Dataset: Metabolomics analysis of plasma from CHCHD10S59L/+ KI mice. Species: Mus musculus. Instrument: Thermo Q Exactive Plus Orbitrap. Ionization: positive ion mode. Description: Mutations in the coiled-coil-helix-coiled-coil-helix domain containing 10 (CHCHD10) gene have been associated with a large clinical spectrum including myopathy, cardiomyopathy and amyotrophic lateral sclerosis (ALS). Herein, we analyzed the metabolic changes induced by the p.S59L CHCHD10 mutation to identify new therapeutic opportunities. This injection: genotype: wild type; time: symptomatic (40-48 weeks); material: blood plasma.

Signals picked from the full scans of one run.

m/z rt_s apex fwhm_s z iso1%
395.223 71 7.4e5 2 - -
143.086 71 7.4e5 7 - -
281.191 71 7.1e5 3 - -
485.566 71 6.8e5 2 - -
69.034 71 6.5e5 5 - -
519.316 71 6.4e5 3 - -
364.205 71 6.1e5 2 - -
223.170 71 6.1e5 3 - -
255.175 71 5.5e5 3 - -
187.148 71 5.3e5 6 - -
257.190 71 5.3e5 3 - -
391.213 71 4.9e5 3 - -
145.065 71 4.0e5 4 - -
199.148 71 4.0e5 1 - -
481.260 71 3.8e5 2 - -
328.249 71 1.7e6 3 - -
252.160 71 1.2e6 2 - -
325.217 71 1.1e6 3 - -
187.097 71 1.1e6 3 - -
256.156 71 1.0e6 5 - -
247.133 71 8.9e5 4 - -
329.248 71 7.7e5 3 - -
219.138 71 7.5e5 2 - -
229.123 71 7.3e5 3 - -
139.076 71 6.7e5 5 - -
167.107 71 6.3e5 4 - -
396.421 71 6.2e5 2 - -
485.006 71 6.2e5 2 - -
233.154 71 6.0e5 6 - -
407.338 71 5.8e5 2 - -
276.233 71 3.4e5 2 - -
343.228 71 1.4e6 3 - -
221.118 71 9.0e5 4 - -
269.212 71 8.2e5 2 - -
638.517 71 6.9e5 1 - -
450.431 71 5.6e5 1 - -
97.029 71 5.3e5 3 - -
251.128 71 5.0e5 6 - -
169.086 71 1.8e6 3 - -
163.076 71 1.6e6 3 - -
256.228 71 1.5e6 2 - -
103.055 71 1.4e6 5 - -
341.212 71 9.3e5 3 - -
157.123 71 7.5e5 2 - -
392.244 71 7.3e5 2 - -
231.160 71 6.6e5 5 - -
199.112 71 5.9e5 6 - -
427.358 71 5.0e5 3 - -
354.374 72 1.9e6 3 1 29
368.390 72 1.8e6 3 - -
499.270 72 1.7e6 4 1 42
354.265 72 1.6e6 3 - -
297.059 72 1.5e6 2 - -
413.244 72 1.4e6 3 - -
251.201 72 1.3e6 4 - -
88.022 72 1.2e6 2 - -
454.390 72 1.1e6 3 - -
326.342 72 1.0e6 3 - -
235.170 72 9.4e5 3 - -
161.096 72 9.4e5 3 - -
399.148 72 8.2e5 2 - -
180.175 72 8.1e5 2 - -
293.175 72 8.1e5 5 - -
221.154 72 7.7e5 4 - -
206.154 72 7.0e5 3 - -
464.448 72 6.0e5 2 - -
179.107 72 5.9e5 5 - -
516.296 72 5.7e5 3 - -
259.170 72 5.4e5 5 - -
421.319 72 2.3e6 3 - -
518.312 72 1.9e6 5 - -
321.316 72 1.8e6 3 - -
207.138 72 1.3e6 5 - -
227.165 72 1.3e6 3 - -
369.183 72 1.1e6 2 - -
72.045 72 9.9e5 1 - -
361.332 72 7.7e5 2 - -
399.194 72 5.2e5 2 - -
214.181 72 2.1e6 3 - -
69.070 72 1.8e6 2 - -
242.176 72 1.7e6 3 - -
83.086 72 1.6e6 1 - -
309.207 72 1.6e6 6 - -
249.170 72 1.5e6 3 - -
422.401 72 1.4e6 3 - -
380.353 72 1.3e6 3 - -
357.207 72 1.1e6 3 - -
272.223 72 9.0e5 4 - -
263.201 72 8.7e5 2 - -
337.238 72 8.7e5 3 - -
394.406 72 8.5e5 2 - -
440.411 72 4.8e5 2 - -
254.212 73 2.2e6 3 - -
298.311 73 2.0e6 3 - -
406.369 73 1.8e6 4 - -
299.201 73 1.3e6 9 - -
224.165 73 1.3e6 2 - -
399.327 73 1.1e6 5 - -
667.600 73 1.0e6 2 - -
296.295 73 1.0e6 2 - -
289.180 73 8.2e5 7 - -
593.599 73 8.1e5 2 - -
82.074 73 6.3e5 2 - -
225.149 73 1.8e6 5 - -
238.100 73 1.8e6 2 - -
408.385 73 1.6e6 4 - -
520.510 73 1.4e6 3 - -
407.303 73 1.3e6 3 - -
377.200 73 1.2e6 4 - -
325.322 73 1.2e6 2 - -
496.422 73 1.2e6 3 - -
591.584 73 9.2e5 2 - -
313.238 73 8.9e5 2 - -
189.128 73 8.9e5 3 - -
617.600 73 8.5e5 2 - -
408.309 73 7.6e5 1 - -
210.157 73 1.4e6 3 - -
96.090 73 1.1e6 4 - -
192.147 73 7.9e5 3 - -
253.145 73 7.8e5 2 - -
325.202 73 6.8e5 3 - -
368.353 73 1.4e6 3 - -
438.395 73 1.3e6 2 - -
120.089 73 1.2e6 3 - -
282.653 73 1.2e6 3 - -
59.037 73 1.0e6 5 - -
95.050 73 9.2e5 7 - -
407.373 73 7.6e5 2 - -
417.337 73 7.2e5 5 - -
175.112 74 1.9e6 3 - -
72.045 74 1.7e6 2 - -
86.061 74 1.6e6 6 - -
119.069 74 1.5e6 3 - -
422.364 74 1.1e6 4 - -
282.898 74 8.6e5 2 - -
715.585 74 7.6e5 2 - -
194.115 74 2.3e6 2 - -
468.391 74 2.1e6 3 - -
127.112 74 1.9e6 3 - -
100.076 74 1.9e6 4 - -
71.086 74 1.7e6 2 - -
141.091 74 1.7e6 7 - -
85.065 74 1.5e6 6 - -
452.375 74 1.5e6 3 - -
307.191 74 1.4e6 6 - -
195.175 74 1.3e6 5 - -
111.117 74 1.3e6 4 - -
71.085 74 1.0e6 5 - -
164.152 74 9.5e5 3 - -
370.333 74 2.3e6 3 - -
335.295 74 1.6e6 3 - -
224.201 74 1.5e6 6 - -
167.143 74 1.5e6 5 - -
177.164 74 1.3e6 5 - -
511.521 74 1.3e6 3 - -
368.244 74 1.2e6 4 - -
189.164 74 1.1e6 5 - -
99.081 74 1.0e6 6 - -
366.338 74 9.6e5 3 - -
238.217 74 8.3e5 6 - -
205.196 74 8.3e5 6 - -
368.317 74 2.0e6 4 - -
270.280 74 2.0e6 3 - -
367.249 74 1.9e6 4 - -
350.306 74 1.9e6 5 - -
72.045 74 1.8e6 2 - -
331.131 74 1.7e6 3 - -
312.290 74 1.7e6 3 - -
210.186 74 1.7e6 8 - -
237.149 74 1.6e6 5 - -
375.322 74 1.6e6 3 - -
143.107 74 1.4e6 4 - -
409.176 74 1.4e6 1 - -
83.050 74 1.4e6 6 - -
373.202 74 1.2e6 7 - -
356.317 74 1.2e6 3 - -
211.157 74 1.1e6 2 - -
179.180 74 1.1e6 5 - -
359.222 74 1.1e6 5 - -
367.212 74 1.0e6 3 - -
431.316 74 1.0e6 3 - -
211.133 74 9.9e5 5 - -
438.359 74 9.1e5 3 - -
180.139 74 8.1e5 2 - -
404.221 75 2.0e6 3 - -
165.164 75 2.0e6 4 - -
310.275 75 1.7e6 4 - -
181.123 75 1.6e6 5 - -
353.270 75 1.5e6 3 - -
308.296 75 1.5e6 4 - -
80.050 75 1.4e6 5 - -
322.275 75 1.4e6 3 - -
192.139 75 1.4e6 3 - -
559.522 75 1.3e6 3 - -
535.521 75 1.3e6 3 - -
71.050 75 1.0e6 4 - -
328.285 75 8.8e5 5 - -
85.102 75 7.2e5 2 - -
668.467 75 2.0e6 2 1 64
351.254 75 1.8e6 4 - -
419.278 75 1.7e6 3 - -
609.522 75 1.6e6 3 - -
334.215 75 1.4e6 2 - -
112.076 75 1.2e6 5 - -
121.065 75 1.1e6 7 - -
151.076 75 1.1e6 8 - -
540.448 75 8.6e5 2 - -
137.133 75 1.9e6 6 - -
409.332 75 1.8e6 4 - -
253.253 75 1.8e6 3 - -
269.130 75 1.3e6 2 - -
159.117 75 1.3e6 16 - -
207.175 75 1.2e6 1 - -
249.222 75 1.1e6 3 - -
408.239 75 1.0e6 5 - -
437.412 75 1.5e6 3 - -
72.285 75 1.3e6 1 - -
300.254 75 1.1e6 2 - -
400.234 75 9.7e5 3 - -
369.265 75 8.8e5 4 - -
158.118 76 2.3e6 5 - -
336.312 76 1.7e6 3 - -
243.134 76 1.7e6 3 - -
517.320 76 1.3e6 4 - -
74.061 76 1.0e6 10 - -
474.274 76 8.2e5 2 - -
102.092 76 6.5e5 3 - -
316.225 76 2.1e6 3 - -
249.106 76 1.0e6 3 - -
271.155 76 9.7e5 3 - -
353.105 76 8.5e5 1 - -
365.197 76 6.8e5 5 - -
512.417 76 1.4e6 3 - -
591.511 76 1.3e6 2 - -
247.100 76 9.8e5 2 - -
266.249 76 9.3e5 4 - -
271.228 76 7.9e5 2 - -
133.065 76 6.3e5 3 - -
370.259 76 6.3e5 3 - -
146.060 77 2.1e6 4 - -
79.055 77 1.6e6 1 - -
300.290 77 1.5e6 4 - -
151.097 77 1.5e6 5 - -
235.206 77 1.5e6 2 - -
378.162 77 1.3e6 3 - -
265.217 77 1.3e6 3 - -
125.016 77 1.2e6 3 - -
607.506 77 1.0e6 3 - -
225.222 77 1.0e6 2 - -
338.270 77 1.0e6 3 - -
254.076 77 9.8e5 3 - -
613.493 77 9.2e5 2 - -
391.343 77 8.9e5 2 - -
347.186 77 8.0e5 3 - -
226.081 77 7.9e5 3 - -
424.234 77 7.9e5 3 - -
266.095 77 6.3e5 1 - -
253.217 77 2.2e6 3 - -
272.259 77 2.2e6 5 - -
408.370 77 2.0e6 3 - -
294.128 77 1.7e6 3 - -
281.240 77 1.4e6 2 - -
191.180 77 1.4e6 5 - -
158.154 77 1.4e6 3 - -
343.333 77 1.3e6 4 - -
151.148 77 1.3e6 8 - -
219.211 77 1.2e6 4 - -
478.199 77 9.9e5 3 - -
399.309 77 9.8e5 3 - -
386.255 77 9.2e5 5 - -
308.280 77 8.5e5 2 - -
326.270 77 7.0e5 3 - -
403.176 77 6.6e5 4 - -
267.160 77 6.3e5 4 - -
605.490 77 5.4e5 3 - -
249.149 77 5.0e5 4 - -
291.254 77 1.7e6 3 - -
472.365 77 1.4e6 3 - -
209.055 77 9.4e5 2 - -
274.217 77 8.1e5 6 - -
236.201 77 7.9e5 2 - -
392.181 77 7.8e5 4 - -
368.244 77 5.7e5 2 - -
187.149 77 4.3e5 3 - -
518.301 77 2.1e6 2 - -
508.458 77 1.6e6 3 - -
291.157 77 1.5e6 2 - -
177.128 77 1.5e6 9 - -
172.170 77 1.0e6 2 - -
403.216 77 9.8e5 1 - -
219.175 77 8.8e5 3 - -
291.216 77 8.3e5 4 - -
480.427 77 8.0e5 2 - -
348.151 77 7.8e5 3 - -
205.159 77 7.8e5 3 - -
195.123 77 7.1e5 3 - -
422.385 77 5.1e5 2 - -
441.322 78 2.2e6 2 - -
224.084 78 1.5e6 3 - -
209.073 78 1.3e6 2 - -
354.301 78 1.3e6 2 - -
258.207 78 1.1e6 3 - -
298.238 78 9.1e5 4 - -
498.290 78 9.0e5 2 - -
269.231 78 5.4e5 2 - -
362.167 78 5.2e5 2 - -
237.185 78 2.2e6 3 - -
251.103 78 1.8e6 3 - -
433.380 78 1.3e6 5 - -
480.280 78 8.3e5 2 - -
340.249 78 8.2e5 3 - -
146.981 78 6.7e5 2 - -
149.101 78 6.2e5 6 - -
479.278 78 5.4e5 1 - -
268.191 78 1.3e6 2 - -
508.330 78 1.3e6 5 - -
251.139 78 1.2e6 2 - -
307.239 78 7.3e5 2 - -
143.086 78 5.3e5 2 - -
231.211 78 5.3e5 2 - -
486.380 78 4.7e5 1 - -
259.206 78 2.3e6 3 - -
274.181 78 1.1e6 3 - -
440.385 78 9.8e5 1 - -
166.087 78 9.5e5 7 - -
354.265 78 8.7e5 2 - -
338.100 78 8.6e5 3 - -
324.135 78 8.4e5 3 - -
329.187 78 7.9e5 2 - -
343.264 78 7.5e5 2 - -
283.202 78 7.5e5 2 - -
460.328 78 6.9e5 3 - -
484.328 78 6.9e5 2 - -
252.233 78 6.8e5 3 - -
537.428 78 6.1e5 1 - -
278.213 78 5.8e5 4 - -
355.212 78 5.3e5 3 - -
174.055 78 4.7e5 2 - -
225.186 78 4.5e5 2 - -
335.280 78 4.0e5 1 - -
214.155 79 2.0e6 5 - -
421.380 79 1.2e6 2 - -
144.982 79 1.2e6 3 - -
207.123 79 1.2e6 3 - -
511.412 79 1.0e6 2 - -
285.124 79 1.0e6 3 - -
217.155 79 9.7e5 2 - -
247.206 79 8.7e5 5 - -
221.154 79 7.9e5 5 - -
302.176 79 6.3e5 1 - -
219.138 79 4.1e5 2 - -
355.296 79 1.9e6 4 - -
280.228 79 1.7e6 3 - -
278.095 79 1.7e6 3 - -
223.170 79 1.6e6 3 - -
284.223 79 1.5e6 4 - -
407.174 79 1.5e6 4 - -
344.244 79 1.4e6 5 - -
266.212 79 1.3e6 3 - -
272.223 79 9.6e5 4 - -
237.124 79 8.5e5 5 - -
324.254 79 6.7e5 5 - -
322.238 79 6.6e5 3 - -
252.196 79 5.0e5 3 - -
248.165 79 4.7e5 2 - -
357.312 79 2.1e6 3 1 27
142.159 79 2.0e6 2 - -
197.154 79 1.6e6 2 - -
254.176 79 1.2e6 3 - -
390.222 79 9.7e5 2 - -
466.411 79 7.4e5 3 - -
690.553 79 6.9e5 2 - -
423.396 79 6.6e5 3 - -
236.084 79 6.5e5 4 - -
290.176 79 6.1e5 3 - -
250.179 79 6.0e5 3 - -
353.233 79 5.5e5 2 - -
260.210 79 5.4e5 2 - -
280.092 79 5.3e5 2 - -
223.989 79 5.2e5 4 - -
263.129 79 4.3e5 3 - -
157.101 79 3.7e5 3 - -
552.485 79 1.7e6 2 1 39
208.170 79 1.6e6 2 - -
222.069 79 1.6e6 3 - -
336.173 79 1.5e6 2 - -
275.179 79 1.0e6 4 - -
359.328 79 9.9e5 3 - -
429.320 79 8.4e5 3 - -
182.986 79 8.3e5 5 - -
700.575 79 6.9e5 2 - -
350.210 79 6.9e5 2 - -
440.229 79 6.8e5 5 - -
338.234 79 6.4e5 3 - -
169.086 79 5.9e5 4 - -
366.227 79 5.9e5 3 - -
310.202 79 5.8e5 2 - -
325.221 79 5.3e5 3 - -
309.218 79 5.3e5 2 - -
157.061 79 5.3e5 2 - -
